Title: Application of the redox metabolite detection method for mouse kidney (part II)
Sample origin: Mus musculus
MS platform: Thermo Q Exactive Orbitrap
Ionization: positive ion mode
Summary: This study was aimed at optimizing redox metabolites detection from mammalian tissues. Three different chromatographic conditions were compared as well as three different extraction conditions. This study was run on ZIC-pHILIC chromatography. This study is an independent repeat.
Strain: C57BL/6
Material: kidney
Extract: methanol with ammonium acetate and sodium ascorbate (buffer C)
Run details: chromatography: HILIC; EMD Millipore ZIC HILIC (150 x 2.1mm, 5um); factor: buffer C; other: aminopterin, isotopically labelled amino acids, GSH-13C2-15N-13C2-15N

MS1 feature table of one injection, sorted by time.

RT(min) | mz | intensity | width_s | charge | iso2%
1.86 | 87.399 | 6.0e5 | 23 | - | -
1.86 | 852.545 | 5.7e5 | 13 | 1 | -
1.86 | 88.288 | 5.7e5 | 16 | - | -
1.86 | 860.612 | 5.4e5 | 16 | - | -
1.86 | 450.321 | 5.4e5 | 10 | - | -
1.86 | 646.455 | 4.5e5 | 9 | - | -
1.86 | 84.950 | 4.3e5 | 19 | - | -
1.86 | 363.252 | 4.3e5 | 12 | - | -
1.86 | 91.067 | 3.8e5 | 16 | - | -
1.86 | 798.527 | 3.8e5 | 17 | - | -
1.86 | 796.545 | 3.8e5 | 14 | - | -
1.86 | 87.841 | 3.8e5 | 12 | - | -
1.86 | 90.176 | 3.6e5 | 22 | - | -
1.86 | 198.146 | 3.5e5 | 12 | - | -
1.86 | 344.261 | 3.4e5 | 13 | - | -
1.86 | 86.726 | 3.4e5 | 14 | - | -
1.86 | 81.394 | 3.4e5 | 17 | - | -
1.86 | 546.373 | 3.4e5 | 7 | - | -
1.86 | 90.730 | 3.3e5 | 16 | - | -
1.86 | 92.844 | 3.2e5 | 17 | - | -
1.86 | 87.287 | 3.2e5 | 22 | - | -
1.86 | 754.570 | 3.1e5 | 9 | - | -
1.86 | 762.541 | 3.0e5 | 12 | - | -
1.86 | 87.510 | 3.0e5 | 13 | - | -
1.86 | 84.061 | 2.9e5 | 13 | - | -
1.86 | 86.507 | 1.8e5 | 7 | - | -
1.88 | 84.509 | 1.1e6 | 22 | - | -
1.88 | 746.568 | 1.0e6 | 22 | 1 | -
1.88 | 840.570 | 7.9e5 | 15 | 1 | -
1.88 | 792.651 | 7.8e5 | 17 | - | -
1.88 | 806.633 | 7.5e5 | 22 | - | -
1.88 | 704.496 | 6.9e5 | 13 | - | -
1.88 | 820.547 | 6.5e5 | 17 | 1 | -
1.88 | 844.528 | 5.4e5 | 17 | - | -
1.88 | 602.429 | 5.1e5 | 12 | - | -
1.88 | 716.556 | 4.9e5 | 16 | - | -
1.88 | 684.202 | 4.6e5 | 14 | - | -
1.88 | 774.598 | 4.4e5 | 17 | - | -
1.88 | 868.533 | 4.4e5 | 10 | - | -
1.88 | 537.166 | 3.5e5 | 10 | - | -
